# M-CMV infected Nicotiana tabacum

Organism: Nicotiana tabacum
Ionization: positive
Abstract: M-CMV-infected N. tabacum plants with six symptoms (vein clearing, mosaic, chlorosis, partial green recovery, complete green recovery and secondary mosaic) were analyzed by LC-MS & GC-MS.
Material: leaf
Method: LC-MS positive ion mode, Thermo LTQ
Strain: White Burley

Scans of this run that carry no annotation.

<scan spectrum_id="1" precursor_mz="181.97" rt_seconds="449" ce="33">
<mz>133.02 133.98 135.00 135.96 161.88 163.18 163.87 164.89</mz>
<RelativeIntensity>509 999 423 61 29 83 233 22</RelativeIntensity>
</scan>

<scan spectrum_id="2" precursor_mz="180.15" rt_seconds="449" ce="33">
<mz>122.95 131.86 133.01 133.95 134.91 151.01 161.03 161.91 162.99 180.07</mz>
<RelativeIntensity>36 61 749 999 247 45 126 159 639 40</RelativeIntensity>
</scan>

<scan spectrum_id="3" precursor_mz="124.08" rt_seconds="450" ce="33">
<mz>67.93 94.97 105.84 106.91 123.91</mz>
<RelativeIntensity>78 34 36 999 755</RelativeIntensity>
</scan>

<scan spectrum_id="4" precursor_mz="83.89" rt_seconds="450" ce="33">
<mz>82.96 83.83</mz>
<RelativeIntensity>42 999</RelativeIntensity>
</scan>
